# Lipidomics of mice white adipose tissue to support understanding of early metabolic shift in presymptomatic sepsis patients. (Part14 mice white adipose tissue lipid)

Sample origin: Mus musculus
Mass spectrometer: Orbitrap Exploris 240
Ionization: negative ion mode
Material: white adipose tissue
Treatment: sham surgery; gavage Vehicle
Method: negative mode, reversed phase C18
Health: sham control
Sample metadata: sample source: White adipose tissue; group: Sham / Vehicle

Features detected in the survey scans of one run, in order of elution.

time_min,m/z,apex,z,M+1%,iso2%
9.62,996.095,9.6e5,-,-,-
9.62,872.563,5.2e5,-,-,-
9.62,921.150,3.1e5,1,90,-
9.62,889.197,2.0e5,1,90,91
9.62,876.145,1.9e5,1,85,47
9.62,863.163,1.5e5,1,74,64
9.62,924.148,1.4e5,1,61,-
9.63,875.145,2.1e5,-,-,-
9.64,934.533,2.7e5,-,-,-
9.64,995.107,1.2e5,-,-,-
9.66,923.149,2.3e5,-,-,-
9.66,1070.113,1.9e5,-,-,-
9.66,1034.071,1.5e5,-,-,-
9.67,983.224,1.4e5,-,-,-
9.68,1080.143,1.7e5,1,93,98
9.68,802.127,1.2e5,-,-,-
9.69,1071.112,1.6e5,-,-,-
9.69,801.126,1.5e5,-,-,-
9.70,1072.108,2.0e5,1,77,60
9.70,1095.220,1.4e5,1,99,-
9.70,982.226,1.2e5,-,-,-
9.75,724.528,2.7e5,-,-,-
9.77,661.369,5.8e5,1,35,59
9.78,217.866,3.8e5,-,-,-
9.78,671.398,3.7e5,1,48,44
9.78,681.427,2.1e5,1,47,-
9.79,572.481,9.1e5,1,34,30
9.79,650.497,5.5e5,1,35,-
9.79,766.539,1.9e5,1,53,-
9.80,599.500,6.2e5,1,36,9
9.80,263.889,1.9e5,-,-,-
9.80,725.531,1.3e5,1,32,-
9.81,743.138,1.6e5,-,-,-
9.81,492.109,1.4e5,-,-,-
9.82,1085.128,4.2e5,1,93,91
9.83,461.116,1.7e5,1,39,28
9.83,1013.087,1.6e5,1,96,90
9.83,1033.089,1.5e5,1,80,-
9.84,792.546,3.4e5,1,24,-
9.84,1042.121,2.5e5,1,62,45
9.84,920.497,1.4e5,1,50,-
9.85,984.549,1.9e5,1,59,26
9.86,922.578,3.3e5,1,52,19
9.86,788.544,2.0e5,-,-,-
9.86,858.526,1.9e5,1,55,-
9.86,1030.093,1.5e5,1,103,-
9.86,844.562,1.3e5,1,56,46
9.87,1032.091,2.2e5,-,-,-
9.89,1040.121,3.5e5,1,79,-
9.89,898.578,1.6e5,1,65,-
9.90,1048.012,8.4e5,1,72,60
9.90,984.042,5.4e5,1,62,104
9.90,963.119,5.1e5,1,78,75
9.90,996.076,5.1e5,1,72,83
9.90,982.044,4.5e5,1,86,-
9.90,1037.120,3.8e5,1,82,-
9.90,992.076,3.2e5,1,79,73
9.91,988.045,4.6e5,1,68,-
9.91,1056.043,4.5e5,1,85,102
9.91,977.152,3.7e5,1,85,73
9.92,1046.014,6.2e5,1,83,-
9.93,1039.119,3.1e5,-,-,-
9.93,1037.982,2.2e5,1,60,60
9.93,1035.984,1.3e5,1,90,-
9.95,966.111,2.9e5,1,61,57
9.98,1073.165,3.6e5,1,59,39
9.98,1071.166,3.6e5,-,-,-
9.98,880.606,1.9e5,1,56,20
10.01,1028.160,1.5e5,1,68,30
10.02,1072.167,3.6e5,-,-,-
10.02,1139.154,1.6e5,1,100,104
10.03,652.484,1.3e5,-,-,-
10.04,728.304,5.8e5,1,35,15
10.04,653.481,4.5e5,1,38,-
10.04,725.442,2.1e5,1,52,-
10.05,734.338,6.8e5,1,44,64
10.05,721.468,2.9e5,-,-,-
10.05,747.316,1.5e5,1,44,74
10.05,770.314,1.3e5,1,48,35
10.08,310.931,1.7e5,-,-,-
10.12,1023.183,2.2e5,-,-,-
10.14,1097.198,2.2e5,1,94,96
10.14,1054.167,1.4e5,-,-,-
10.14,1046.200,1.3e5,1,93,87
10.15,1019.181,3.2e5,1,85,-
10.15,1082.121,2.7e5,1,86,93
10.15,748.528,1.7e5,-,-,-
10.16,1021.183,3.9e5,1,66,-
10.16,313.968,1.6e5,-,-,-
10.17,229.874,2.4e5,-,-,-
10.17,1055.166,1.3e5,1,51,26
10.18,299.002,3.2e5,-,-,-
10.19,1072.094,4.2e5,1,82,102
10.19,983.205,4.2e5,1,87,98
10.19,744.139,3.6e5,-,-,-
10.19,512.166,2.0e5,-,-,-
10.19,1092.059,1.9e5,1,81,65
10.19,1127.169,1.7e5,-,-,-
10.19,1091.061,1.5e5,-,-,-
10.19,1136.066,1.4e5,1,92,-
10.20,595.100,4.3e5,1,57,47
10.20,1100.088,3.3e5,1,95,-
10.20,1096.524,2.4e5,-,-,-
10.20,204.974,1.7e5,-,-,-
10.20,271.921,1.7e5,-,-,-
10.20,1053.165,1.4e5,-,-,-
10.20,252.996,1.4e5,-,-,-
10.20,1129.169,1.2e5,1,66,-
10.21,210.950,7.5e5,-,-,-
10.21,1037.118,4.9e5,-,-,-
10.21,1007.166,4.4e5,1,90,73
10.21,1102.087,4.1e5,1,75,56
10.21,1029.196,2.5e5,1,98,63
10.21,746.137,1.8e5,-,-,-
10.21,766.539,1.7e5,1,76,-
10.21,848.584,1.7e5,-,-,-
10.21,819.157,1.6e5,-,-,-
10.21,1018.510,1.6e5,1,73,-
10.21,1044.509,1.5e5,-,-,-
10.22,1079.188,5.4e5,1,74,81
10.22,967.569,3.1e5,1,36,-
10.22,225.897,2.9e5,-,-,-
10.22,1138.064,1.9e5,1,77,60
10.22,239.903,1.7e5,-,-,-
10.22,231.932,1.4e5,-,-,-
10.24,256.955,5.9e5,-,-,-
10.24,1001.172,2.9e5,1,83,91
10.24,608.526,2.9e5,1,35,-
10.24,1111.120,2.0e5,1,78,52
10.24,203.082,1.7e5,-,-,-
10.24,951.529,1.5e5,-,-,-
10.24,1128.170,1.5e5,-,-,-
10.25,803.105,1.1e6,1,71,66
10.25,820.562,6.7e5,1,55,-
10.25,1028.536,5.8e5,1,56,18
10.25,1038.116,4.7e5,1,57,58
10.25,1036.116,4.5e5,-,-,-
10.25,847.580,3.5e5,-,-,-
10.25,724.528,1.7e5,1,51,-
10.26,888.550,3.6e5,1,43,45
10.26,1012.203,3.4e5,1,72,51
10.26,1090.507,2.7e5,1,57,22
10.26,1021.518,2.5e5,1,65,-
10.26,1071.167,2.4e5,1,104,98
10.26,1089.505,2.2e5,-,-,-
10.26,921.150,2.1e5,1,77,61
10.26,1110.121,1.7e5,-,-,-
10.26,1036.571,1.6e5,-,-,-
10.27,966.565,5.2e5,-,-,-
10.28,221.025,6.8e5,1,11,-
10.28,882.553,3.5e5,1,63,-
10.28,914.553,2.7e5,1,76,-
10.28,950.523,2.0e5,-,-,-
10.28,1158.495,1.9e5,1,49,-
10.28,944.570,1.8e5,1,73,44
10.28,1074.166,1.6e5,1,59,39
10.28,346.018,1.5e5,-,-,-
10.28,1045.518,1.4e5,-,-,-
10.28,1097.528,1.3e5,-,-,-
10.29,822.562,3.5e5,1,48,-
10.29,1011.204,3.1e5,-,-,-
10.29,982.539,1.6e5,1,65,-
10.30,1035.566,2.3e5,-,-,-
10.30,976.521,1.7e5,1,81,-
10.30,491.359,1.4e5,-,-,-
10.31,493.242,3.6e5,1,34,-
10.32,717.527,3.5e5,1,29,-
10.34,1034.554,1.2e5,-,-,-
10.37,751.458,9.0e5,1,44,11
10.37,716.523,8.3e5,-,-,-
10.37,1139.154,3.4e5,1,94,71
10.37,239.949,3.4e5,-,-,-
10.37,935.110,2.6e5,-,-,-
10.37,770.382,2.4e5,-,-,-
10.37,1063.138,1.5e5,1,70,-
10.37,1061.139,1.4e5,1,90,-
10.38,953.121,6.7e5,1,85,78
10.38,856.606,6.3e5,1,56,-
10.38,747.484,5.4e5,1,49,16
10.38,1088.151,1.9e5,1,90,93
10.38,746.487,1.5e5,-,-,-
10.40,795.465,1.7e5,1,47,-
10.41,760.354,1.1e6,1,45,66
10.41,754.320,6.1e5,1,38,-
10.41,678.499,3.3e5,-,-,-
10.41,696.486,1.6e5,1,50,-
10.41,257.819,1.4e5,-,-,-
10.42,773.331,1.3e5,1,36,89
10.44,1087.127,6.2e5,-,-,-
10.44,936.111,5.5e5,1,77,77
10.45,1085.127,5.2e5,-,-,-
10.46,917.186,4.0e5,1,78,66
10.46,944.185,1.6e5,1,81,-
10.47,1086.128,5.7e5,-,-,-
10.47,926.080,4.9e5,1,69,105
10.47,1007.125,4.6e5,1,73,46
10.47,922.078,4.2e5,1,85,91
10.47,933.107,4.0e5,1,83,-
10.47,996.082,3.7e5,1,79,106
10.47,932.108,2.9e5,-,-,-
10.47,986.047,2.3e5,1,80,110
10.47,977.158,2.1e5,1,68,79
10.47,1024.199,1.5e5,-,-,-
10.47,946.135,1.3e5,-,-,-
10.48,1006.123,3.7e5,-,-,-
10.48,903.152,2.8e5,1,76,54
10.51,1088.127,4.0e5,1,57,32
10.52,1112.103,2.0e5,-,-,-
10.52,1023.202,1.8e5,-,-,-
10.52,1169.117,1.8e5,-,-,-
10.52,248.900,1.4e5,-,-,-
10.52,1194.156,1.3e5,-,-,-
10.53,1113.150,3.3e5,-,-,-
10.53,821.155,2.8e5,-,-,-
10.53,1130.178,1.9e5,-,-,-
10.53,462.116,1.7e5,-,-,-
10.53,1153.128,1.6e5,-,-,-
10.53,730.179,1.5e5,-,-,-
10.54,818.158,1.1e6,1,82,-
10.54,907.207,8.9e5,1,81,83
10.54,727.107,4.4e5,1,56,39
10.54,461.116,3.3e5,-,-,-
10.54,1132.123,2.6e5,-,-,-
10.54,1069.216,2.0e5,-,-,-
10.54,736.528,1.9e5,-,-,-
10.54,1138.145,1.8e5,-,-,-
10.54,890.196,1.7e5,-,-,-
10.54,570.846,1.5e5,-,-,-
10.55,1069.143,3.4e5,-,-,-
10.55,789.611,2.9e5,1,63,-
10.55,1112.148,2.5e5,-,-,-
10.55,1122.135,2.2e5,1,72,-
10.55,804.197,1.7e5,-,-,-
10.55,1165.198,1.4e5,-,-,-
10.55,1110.179,1.4e5,-,-,-
10.55,912.205,1.3e5,-,-,-
10.56,1054.248,6.3e5,1,58,-
10.56,1164.123,4.8e5,-,-,-
10.56,316.075,3.7e5,-,-,-
10.56,1183.128,1.8e5,-,-,-
10.57,224.027,1.1e6,-,-,-
10.57,1101.213,4.8e5,1,37,-
10.57,820.156,4.4e5,-,-,-
10.57,203.074,3.3e5,-,-,-
10.57,1050.250,3.3e5,-,-,-
10.57,1137.245,2.8e5,1,90,-
10.57,789.144,2.7e5,-,-,-
10.57,1072.143,2.5e5,1,92,-
10.57,1192.156,2.1e5,-,-,-
10.57,743.096,1.9e5,-,-,-
10.57,1070.216,1.9e5,-,-,-
10.57,1150.125,1.8e5,-,-,-
10.57,201.071,1.8e5,-,-,-
10.57,507.121,1.8e5,-,-,-
10.57,227.492,1.7e5,-,-,-
10.57,1133.125,1.6e5,-,-,-
10.57,805.195,1.5e5,-,-,-
10.57,256.317,1.4e5,-,-,-
10.58,1129.176,4.1e5,-,-,-
10.58,1140.081,3.5e5,1,107,-
10.58,1176.152,3.0e5,1,79,-
10.58,1140.230,2.3e5,1,72,-
10.58,965.486,2.1e5,-,-,-
10.58,256.567,1.3e5,-,-,-
10.58,1067.220,1.3e5,-,-,-
10.59,241.056,9.5e5,-,-,-
10.59,1143.084,8.2e5,1,65,48
10.59,1167.121,5.4e5,1,75,-
10.59,835.529,5.2e5,1,30,-
10.59,1123.175,2.4e5,-,-,-
10.59,1182.127,2.3e5,-,-,-
10.59,1056.245,2.2e5,-,-,-
10.59,1145.199,1.9e5,1,102,109
10.59,1043.174,1.5e5,1,102,-
10.59,1060.231,1.5e5,-,-,-
10.59,1104.191,1.2e5,-,-,-
10.61,225.025,9.4e5,-,-,-
10.61,203.087,9.1e5,-,-,-
10.61,1142.084,5.8e5,-,-,-
10.61,1079.172,4.0e5,1,83,85
10.61,1174.151,3.6e5,-,-,-
10.61,1131.120,3.1e5,-,-,-
10.61,1193.156,2.8e5,-,-,-
10.61,1112.102,2.1e5,-,-,-
10.61,1137.143,2.0e5,-,-,-
10.61,803.196,2.0e5,-,-,-
10.61,1185.126,1.6e5,-,-,-
10.61,1154.130,1.3e5,-,-,-
10.62,1100.214,1.1e6,-,-,-
10.62,1071.143,3.5e5,-,-,-
10.62,1102.116,2.3e5,-,-,-
10.62,729.177,2.0e5,-,-,-
10.62,810.526,1.8e5,-,-,-
10.62,1032.470,1.7e5,-,-,-
10.63,1139.232,3.5e5,-,-,-
10.63,964.483,3.4e5,-,-,-
10.63,824.498,2.5e5,-,-,-
10.63,1070.143,2.5e5,-,-,-
10.63,1026.441,1.9e5,-,-,-
10.63,593.122,1.8e5,-,-,-
10.63,1151.127,1.8e5,-,-,-
10.63,864.504,1.7e5,-,-,-
10.63,912.468,1.6e5,-,-,-
10.63,1195.155,1.5e5,-,-,-
10.64,896.496,6.0e5,1,50,-
10.64,1175.152,3.5e5,-,-,-
10.64,1025.143,2.4e5,-,-,-
10.64,1122.181,1.6e5,-,-,-
10.64,1109.180,1.5e5,-,-,-
10.65,834.526,9.5e5,-,-,-
10.65,743.542,7.8e5,1,26,-
10.65,1166.121,6.0e5,-,-,-
10.66,595.101,5.1e5,-,-,-
10.66,1165.124,5.0e5,-,-,-
10.66,902.514,2.6e5,-,-,-
10.66,1206.171,1.5e5,-,-,-
10.66,811.529,1.3e5,-,-,-
10.67,596.101,3.6e5,1,58,-
10.67,954.125,1.6e5,-,-,-
10.67,1178.151,1.4e5,-,-,-
10.68,1028.169,2.1e5,-,-,-
10.68,1133.124,1.7e5,-,-,-
10.68,1208.167,1.6e5,-,-,-
10.68,1156.135,1.3e5,-,-,-
10.68,1112.223,1.2e5,-,-,-
10.69,1184.125,2.4e5,-,-,-
10.70,1129.113,3.0e5,1,71,-
10.70,1103.117,2.2e5,-,-,-
10.70,1159.150,1.4e5,1,87,-
10.70,760.354,1.4e5,-,-,-
10.71,1013.199,1.5e5,1,84,-
10.71,997.084,1.3e5,-,-,-
10.74,792.553,4.3e5,1,49,18
10.75,1146.085,2.5e5,-,-,-
10.75,750.325,2.2e5,1,50,93
10.75,1011.200,1.9e5,1,94,-
10.77,894.157,4.1e5,-,-,-
10.77,1128.109,1.2e5,-,-,-
10.79,1147.088,1.7e5,1,111,72
10.79,803.106,1.5e5,1,82,68
10.80,895.154,3.8e5,1,49,-
10.80,1138.064,3.2e5,1,76,-
10.80,876.145,1.7e5,1,88,-
10.81,893.157,4.6e5,-,-,-
10.82,1136.064,2.0e5,1,107,-
10.86,341.049,2.0e5,-,-,-
10.86,303.939,1.4e5,-,-,-
10.91,966.195,4.7e5,1,91,-
10.92,1093.239,1.9e5,-,-,-
10.92,969.191,1.6e5,-,-,-
10.93,965.195,4.7e5,-,-,-
10.93,821.480,1.9e5,-,-,-
10.93,695.483,1.7e5,1,55,-
10.95,210.950,4.8e5,-,-,-
10.97,1030.250,3.1e5,1,42,17
10.97,314.078,2.0e5,-,-,-
10.97,821.350,1.4e5,-,-,-
10.98,801.126,2.7e5,-,-,-
10.98,434.872,1.4e5,-,-,-
10.98,775.504,1.4e5,-,-,-
11.00,743.139,8.4e5,1,68,54
11.00,772.503,2.2e5,-,-,-
11.00,387.097,1.8e5,-,-,-
11.00,679.497,1.6e5,1,47,-
11.00,935.112,1.3e5,-,-,-
11.01,704.515,1.1e6,-,-,-
11.01,773.499,9.3e5,1,45,-
11.01,1029.250,6.7e5,-,-,-
11.01,796.398,6.3e5,-,-,-
11.01,1131.133,6.2e5,1,92,91
11.01,891.176,3.5e5,-,-,-
11.01,892.176,3.3e5,-,-,-
11.01,651.476,3.0e5,1,51,45
11.01,798.396,2.7e5,1,34,-
11.01,806.427,2.4e5,1,52,-
11.01,802.126,2.2e5,1,73,41
11.01,421.226,1.9e5,1,30,-
11.01,661.505,1.7e5,1,46,-
11.02,491.359,2.1e5,1,36,-
11.02,800.497,1.4e5,-,-,-
11.03,494.106,1.9e5,1,34,39
11.03,1002.454,1.5e5,-,-,-
11.03,297.047,1.4e5,-,-,-
11.03,1347.972,1.2e5,1,92,-
11.04,777.473,1.2e6,-,-,-
11.04,779.341,1.1e6,-,-,-
11.04,780.336,9.6e5,1,48,17
11.04,953.122,7.5e5,1,89,81
11.04,256.955,3.9e5,-,-,-
11.04,797.401,3.4e5,-,-,-
11.04,239.949,3.0e5,-,-,-
11.04,715.424,2.5e5,1,71,-
11.04,1356.869,1.9e5,1,64,78
11.04,1085.128,1.8e5,1,92,-
11.04,749.479,1.7e5,-,-,-
11.04,1008.470,1.3e5,-,-,-
11.05,872.496,4.4e5,1,53,15
11.05,878.513,2.3e5,1,48,-
11.05,1076.164,1.9e5,-,-,-
11.05,745.548,1.8e5,-,-,-
